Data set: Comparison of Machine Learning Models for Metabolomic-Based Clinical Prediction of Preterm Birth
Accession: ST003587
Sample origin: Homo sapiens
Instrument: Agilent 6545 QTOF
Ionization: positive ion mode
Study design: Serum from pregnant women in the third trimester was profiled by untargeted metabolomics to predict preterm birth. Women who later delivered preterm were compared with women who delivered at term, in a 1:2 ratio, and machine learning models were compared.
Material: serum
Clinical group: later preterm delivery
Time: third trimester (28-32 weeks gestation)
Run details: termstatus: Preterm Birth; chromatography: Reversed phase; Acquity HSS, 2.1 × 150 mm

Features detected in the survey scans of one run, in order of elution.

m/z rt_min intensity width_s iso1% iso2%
389.249 6.44 3.8e3 7 20 -
397.229 6.44 2.5e3 9 39 -
122.096 6.45 3.5e3 4 - -
121.089 6.45 1.0e3 4 - -
771.468 6.45 7.4e2 7 - -
243.156 6.45 2.2e3 5 - -
369.150 6.46 2.5e3 5 14 -
195.099 6.46 2.9e3 4 14 -
249.109 6.46 2.0e3 6 18 -
246.242 6.47 4.4e3 3 15 -
341.192 6.47 1.3e3 3 - -
268.224 6.47 8.1e2 3 - -
433.275 6.48 2.2e3 8 - -
309.129 6.48 1.7e3 5 - -
250.141 6.48 8.0e2 4 - -
419.242 6.48 2.3e3 8 39 -
340.208 6.48 9.8e2 3 - -
339.176 6.52 5.7e3 4 15 -
214.143 6.52 1.2e3 3 - -
382.205 6.52 9.5e2 8 - -
238.177 6.52 2.5e3 3 - -
314.231 6.52 8.5e2 4 - -
441.757 6.52 8.3e2 7 - -
477.302 6.53 3.5e3 8 - -
219.174 6.53 1.9e3 4 - -
302.031 6.53 7.2e2 3 - -
287.182 6.54 1.9e3 9 - -
267.155 6.54 9.1e2 6 - -
441.255 6.54 1.8e3 7 - -
123.091 6.54 7.3e2 49 - -
521.328 6.57 5.0e3 9 20 -
291.119 6.57 1.7e3 4 18 -
463.268 6.57 1.5e3 7 53 -
237.145 6.58 4.5e3 7 12 -
121.089 6.58 5.8e3 4 - -
205.122 6.58 1.2e3 4 - -
253.140 6.59 1.8e3 7 17 -
122.096 6.59 2.7e3 5 - -
267.120 6.60 2.4e3 5 - -
263.124 6.60 2.2e3 7 18 -
565.354 6.61 5.2e3 9 23 -
485.281 6.61 1.1e3 8 50 -
311.109 6.61 9.5e2 3 - -
150.062 6.62 8.8e2 4 - -
193.119 6.62 4.8e3 7 - -
261.169 6.62 2.3e3 3 13 -
243.158 6.62 2.1e3 4 19 -
170.575 6.62 1.6e3 3 21 -
331.208 6.63 3.3e3 6 15 -
305.134 6.63 2.0e3 4 - -
214.143 6.64 1.3e3 3 - -
609.380 6.64 5.0e3 8 - -
352.172 6.64 2.3e3 4 - -
281.135 6.65 1.4e3 8 - -
285.129 6.65 1.3e3 4 - -
147.030 6.65 1.1e3 83 - -
507.294 6.65 8.0e2 8 59 -
369.141 6.66 1.7e3 4 22 -
68.993 6.67 2.0e3 92 - -
610.383 6.67 1.2e3 9 - -
241.176 6.67 1.4e3 3 - -
227.126 6.68 8.6e2 6 - -
231.098 6.68 8.4e2 4 - -
142.562 6.68 7.8e2 4 - -
311.145 6.68 1.1e3 8 - -
331.150 6.69 1.1e3 5 - -
327.176 6.69 6.0e3 11 14 -
257.135 6.69 9.3e2 6 - -
170.154 6.70 1.8e3 3 - -
285.165 6.70 1.3e3 12 - -
653.406 6.70 4.2e3 9 27 6
183.101 6.70 2.7e3 13 13 -
360.211 6.70 2.6e3 9 - -
123.080 6.70 2.0e3 19 - -
313.161 6.70 8.5e2 8 - -
697.433 6.72 2.5e3 9 29 -
375.233 6.72 2.9e3 7 19 -
205.083 6.72 1.2e3 18 - -
741.458 6.73 1.3e3 9 - -
382.725 6.73 1.2e3 10 - -
271.114 6.73 8.6e2 5 - -
295.151 6.74 6.0e3 6 14 -
347.159 6.74 1.1e3 5 - -
360.712 6.74 8.6e2 8 44 -
263.161 6.74 9.7e2 4 - -
382.224 6.75 3.3e3 10 - -
301.161 6.75 1.2e3 6 - -
269.171 6.75 1.1e3 4 - -
142.976 6.75 1.1e3 71 - -
406.218 6.76 1.4e3 9 - -
208.133 6.76 1.3e3 4 - -
247.130 6.76 1.1e3 9 - -
404.738 6.77 1.6e3 9 - -
297.130 6.78 5.7e3 4 12 -
329.192 6.78 1.1e3 7 - -
158.153 6.78 9.1e2 4 - -
237.145 6.78 3.7e3 4 18 -
261.109 6.78 2.8e3 4 13 -
323.182 6.78 1.8e3 6 22 -
419.259 6.78 1.7e3 7 22 -
237.109 6.79 3.5e3 8 14 -
785.484 6.79 7.7e2 9 40 -
404.237 6.80 3.4e3 9 14 -
251.124 6.80 1.8e3 7 - -
334.236 6.80 1.7e3 3 25 -
112.059 6.80 7.9e2 3 - -
193.119 6.81 4.2e3 4 - -
267.120 6.81 2.9e3 4 17 -
256.205 6.81 1.3e3 3 - -
426.250 6.82 3.1e3 9 14 -
231.098 6.82 1.3e3 4 - -
152.546 6.82 7.7e2 3 - -
155.106 6.82 7.3e2 5 - -
345.187 6.82 9.7e2 5 - -
211.595 6.82 8.8e2 5 - -
210.146 6.83 1.0e3 4 - -
277.104 6.83 2.1e3 3 14 -
292.189 6.83 1.5e3 5 24 -
234.110 6.83 1.0e3 3 - -
217.081 6.83 9.5e2 4 - -
463.285 6.83 8.2e2 6 - -
213.111 6.84 1.2e3 4 - -
126.548 6.84 1.1e3 4 - -
448.263 6.84 2.6e3 8 43 -
426.751 6.84 1.3e3 9 - -
271.189 6.84 1.1e3 3 - -
219.174 6.85 1.9e3 3 - -
235.094 6.85 8.1e2 5 - -
289.200 6.85 7.2e2 4 - -
164.077 6.86 1.2e3 3 - -
470.276 6.87 2.0e3 9 - -
205.120 6.87 1.1e3 7 - -
389.213 6.88 1.3e3 7 28 -
325.161 6.88 8.4e2 16 - -
492.289 6.88 1.7e3 9 17 -
301.197 6.89 8.9e2 7 - -
315.177 6.89 7.4e2 4 - -
264.157 6.89 2.3e3 4 - -
470.778 6.89 9.3e2 10 - -
411.227 6.89 8.6e2 10 - -
369.141 6.90 6.0e3 4 18 -
337.124 6.90 1.8e3 3 - -
492.791 6.90 8.1e2 9 36 -
473.234 6.90 8.0e2 4 - -
219.097 6.91 8.7e2 5 - -
223.130 6.91 8.6e2 7 - -
223.111 6.91 7.6e2 2 - -
195.137 6.91 2.5e3 6 15 -
230.174 6.91 1.2e3 6 - -
262.141 6.91 1.1e3 4 - -
355.171 6.92 9.3e2 4 - -
323.146 6.92 8.9e2 10 - -
167.065 6.92 8.8e2 4 - -
309.061 6.92 8.0e2 4 - -
132.549 6.93 4.4e3 4 - -
125.096 6.93 4.1e3 4 12 -
282.101 6.93 2.1e3 4 - -
153.091 6.93 2.1e3 4 - -
142.056 6.93 2.0e3 4 - -
107.086 6.93 1.6e3 4 - -
293.171 6.93 1.3e3 20 21 -
514.302 6.93 1.2e3 8 - -
471.192 6.93 1.1e3 3 - -
298.073 6.93 9.1e2 4 - -
443.194 6.93 4.6e3 3 17 -
157.122 6.93 3.2e3 4 - -
112.036 6.93 2.1e3 4 - -
203.127 6.93 1.9e3 4 - -
271.151 6.93 9.8e2 4 - -
465.176 6.93 8.2e2 3 - -
135.080 6.94 2.4e3 4 - -
287.080 6.94 1.5e3 4 - -
536.315 6.94 9.5e2 7 - -
288.154 6.94 8.3e2 3 - -
244.190 6.94 5.4e3 3 14 -
302.044 6.94 1.4e3 4 - -
291.155 6.94 1.2e3 6 - -
433.239 6.94 1.1e3 9 28 -
326.051 6.94 8.4e2 5 - -
241.119 6.95 5.1e3 3 15 -
209.117 6.95 4.1e3 3 11 -
223.094 6.95 1.6e3 4 - -
439.192 6.95 1.1e3 4 - -
198.185 6.95 9.1e2 4 - -
558.328 6.95 7.1e2 9 60 -
91.054 6.95 9.0e2 6 - -
423.197 6.96 2.9e3 4 19 -
251.161 6.96 2.3e3 13 - -
339.176 6.96 1.6e3 6 17 -
158.153 6.96 9.6e2 4 - -
283.114 6.96 8.5e2 3 - -
355.208 6.96 9.0e2 4 - -
279.038 6.98 3.1e3 3 - -
163.039 6.98 7.7e2 4 - -
193.120 6.99 2.3e3 7 21 -
263.133 6.99 1.3e3 4 - -
273.109 6.99 8.2e2 5 - -
337.161 7.00 3.9e3 4 14 -
265.103 7.00 1.8e3 4 - -
209.151 7.01 7.9e2 5 - -
123.117 7.01 7.3e2 6 - -
169.086 7.02 2.0e3 10 - -
299.161 7.02 9.9e2 4 - -
121.101 7.02 8.8e2 10 - -
139.111 7.02 7.3e2 12 - -
167.106 7.02 9.0e2 8 - -
237.109 7.03 2.4e3 4 13 -
253.140 7.03 1.5e3 8 - -
186.956 7.04 9.7e2 86 - -
207.098 7.04 8.4e2 4 - -
186.148 7.04 5.4e3 3 9 -
128.951 7.04 1.6e3 88 - -
337.197 7.04 1.2e3 4 - -
173.165 7.04 8.3e2 3 - -
447.291 7.05 1.8e3 7 23 -
483.255 7.05 1.7e3 4 25 -
233.114 7.05 3.8e3 4 12 -
535.343 7.06 1.6e3 9 - -
261.109 7.06 3.4e3 3 13 -
579.369 7.07 2.3e3 9 - -
292.152 7.07 3.3e3 3 - -
119.086 7.07 1.1e3 4 - -
291.018 7.07 9.7e2 5 - -
223.130 7.07 9.6e2 6 - -
292.189 7.07 8.1e2 4 - -
236.161 7.08 4.1e3 8 13 -
189.022 7.08 2.2e3 4 - -
421.181 7.08 1.9e3 3 20 -
151.075 7.08 1.2e3 4 - -
236.065 7.08 9.8e2 4 - -
276.053 7.08 7.8e2 4 - -
623.396 7.09 2.9e3 9 28 -
230.048 7.09 2.6e3 3 - -
331.150 7.09 2.5e3 4 19 -
133.064 7.09 2.0e3 4 - -
291.119 7.09 1.9e3 4 - -
221.114 7.09 1.2e3 5 - -
491.317 7.09 8.6e2 8 - -
249.145 7.09 1.5e3 13 - -
235.027 7.09 1.3e3 4 - -
253.104 7.10 3.0e3 4 15 -
580.372 7.10 8.3e2 9 - -
251.124 7.10 2.7e3 5 15 -
315.177 7.11 4.4e3 4 15 -
667.422 7.11 2.7e3 9 32 -
285.129 7.11 7.7e2 4 - -
327.176 7.12 1.2e3 5 - -
171.138 7.12 1.2e3 4 - -
367.218 7.13 2.2e3 8 35 -
711.448 7.13 2.0e3 9 35 -
755.474 7.13 1.3e3 10 35 -
389.232 7.14 3.0e3 8 41 -
153.127 7.14 1.6e3 4 - -
411.746 7.14 1.5e3 9 - -
341.192 7.14 5.2e3 4 17 -
400.254 7.14 7.1e2 9 49 -
292.188 7.15 7.3e2 4 - -
163.075 7.16 4.4e3 4 - -
411.245 7.16 3.7e3 9 - -
145.065 7.16 2.3e3 3 - -
117.069 7.16 1.3e3 4 - -
799.499 7.16 8.2e2 9 - -
219.174 7.16 7.5e2 4 - -
452.793 7.16 7.2e2 10 - -
433.258 7.16 3.6e3 8 39 -
455.271 7.16 3.1e3 9 43 -
121.528 7.16 1.0e3 4 - -
205.119 7.17 2.2e3 4 14 -
209.115 7.17 1.5e3 5 - -
142.041 7.17 9.6e2 4 - -
537.301 7.17 9.8e2 3 - -
398.108 7.17 9.0e2 6 - -
125.096 7.18 1.7e3 4 - -
609.290 7.18 1.1e3 2 - -
185.569 7.18 9.7e2 4 - -
238.104 7.18 9.1e2 3 - -
209.048 7.18 8.3e2 4 - -
227.059 7.19 5.2e3 4 10 -
301.197 7.19 2.5e3 12 - -
239.163 7.19 2.4e3 4 18 -
320.182 7.19 2.3e3 4 - -
382.143 7.19 2.2e3 5 14 -
171.101 7.19 2.0e3 4 - -
158.153 7.19 1.6e3 4 - -
328.095 7.19 1.5e3 4 - -
329.102 7.19 1.4e3 4 - -
381.187 7.19 1.2e3 4 - -
376.126 7.19 1.0e3 4 - -
615.307 7.19 9.8e2 3 - -
221.153 7.19 9.6e2 4 - -
359.136 7.19 3.0e3 4 17 -
477.285 7.19 2.8e3 10 42 -
499.296 7.19 2.4e3 10 - -
292.211 7.19 8.7e2 4 - -
369.122 7.19 8.0e2 4 - -
602.273 7.19 7.6e2 2 - -
381.118 7.19 7.3e2 4 - -
169.594 7.20 8.1e2 4 - -
203.093 7.20 7.9e2 4 - -
321.166 7.21 1.4e3 10 - -
499.799 7.21 1.3e3 10 34 -
448.304 7.22 1.2e3 3 26 -
252.634 7.22 2.8e3 3 46 -
412.283 7.22 1.7e3 4 34 -
430.293 7.22 1.6e3 4 - -
324.213 7.22 8.3e2 4 - -
521.311 7.23 1.8e3 9 50 -
353.192 7.23 1.7e3 4 24 -
587.349 7.23 7.7e2 9 - -
510.278 7.23 7.1e2 4 38 -
313.160 7.23 1.1e3 4 - -
391.207 7.24 1.5e3 5 28 -
441.208 7.24 8.3e2 4 - -
339.177 7.25 5.7e3 4 - -
543.323 7.25 1.3e3 9 59 -
330.262 7.25 1.2e3 3 - -
375.220 7.25 1.7e3 2 34 -
361.709 7.25 1.7e3 3 43 -
531.282 7.25 1.0e3 4 28 -
309.166 7.26 5.1e3 4 15 -
172.028 7.26 3.9e3 5 - -
150.072 7.26 2.0e3 5 - -
293.135 7.26 1.5e3 10 - -
246.119 7.26 1.0e3 3 - -
86.517 7.26 8.0e2 5 - -
320.101 7.26 4.9e3 4 11 -
345.223 7.26 4.4e3 7 - -
521.262 7.26 2.6e3 3 20 -
57.069 7.26 2.2e3 5 - -
313.096 7.26 2.1e3 5 16 -
490.220 7.26 1.5e3 3 28 -
109.101 7.26 1.4e3 4 - -
538.252 7.26 1.2e3 3 28 -
190.000 7.26 8.6e2 4 - -
371.098 7.26 7.7e2 4 - -
240.129 7.26 7.6e2 3 - -
145.122 7.26 7.5e2 4 - -
127.112 7.27 5.7e3 5 8 -
188.000 7.27 2.0e3 4 - -
230.143 7.27 1.4e3 3 32 -
255.113 7.27 1.0e3 4 - -
565.337 7.27 9.2e2 10 65 -
170.083 7.27 1.5e3 5 22 -
327.140 7.27 1.4e3 5 - -
175.080 7.27 1.1e3 4 - -
208.169 7.28 1.5e3 4 - -
265.140 7.28 1.8e3 19 - -
157.083 7.28 9.7e2 10 - -
462.261 7.30 7.7e2 9 - -
389.249 7.31 5.7e3 9 - -
265.176 7.31 4.9e3 6 15 -
433.275 7.31 3.8e3 10 - -
418.234 7.31 1.0e3 10 - -
440.247 7.31 8.4e2 8 61 -
484.273 7.32 7.6e2 8 - -
247.130 7.32 4.5e3 4 15 -
96.960 7.33 8.8e2 78 - -
434.278 7.33 7.2e2 10 - -
477.301 7.33 2.2e3 10 26 -
193.120 7.34 1.2e3 5 - -
329.195 7.34 1.0e3 4 - -
255.156 7.35 2.2e3 4 15 -
337.198 7.35 1.2e3 5 - -
167.142 7.35 8.1e2 3 - -
249.109 7.36 3.1e3 4 14 -
391.207 7.36 1.7e3 4 22 -
275.123 7.36 1.1e3 5 - -
237.147 7.36 9.7e2 4 - -
156.578 7.36 9.5e2 4 - -
210.058 7.36 7.8e2 4 - -
239.126 7.36 1.5e3 4 - -
163.075 7.36 1.2e3 5 - -
277.138 7.37 4.1e3 3 15 -
90.507 7.37 3.2e3 9 - -
390.249 7.37 2.3e3 4 20 -
355.210 7.37 2.0e3 4 25 -
206.088 7.37 1.5e3 3 28 -
101.950 7.37 1.5e3 9 - -
259.128 7.37 1.2e3 4 - -
169.053 7.37 4.3e3 3 8 -
125.986 7.37 4.2e3 7 - -
90.976 7.37 3.4e3 3 - -
216.097 7.37 2.9e3 3 15 -
243.054 7.37 2.5e3 3 - -
84.960 7.37 2.4e3 6 - -
271.049 7.37 2.3e3 3 12 -
215.059 7.37 1.8e3 2 - -
296.255 7.37 1.3e3 5 - -
463.190 7.37 1.2e3 3 - -
91.504 7.37 1.2e3 9 - -
175.071 7.37 1.1e3 2 - -
299.152 7.37 1.1e3 2 - -
461.193 7.37 1.1e3 4 - -
256.085 7.37 9.5e2 3 - -
299.011 7.37 8.2e2 2 - -
271.090 7.37 7.8e2 3 - -
355.143 7.38 5.4e3 2 24 -
158.962 7.38 5.0e3 59 - -
210.079 7.38 4.4e3 2 10 -
337.161 7.38 4.2e3 4 - -
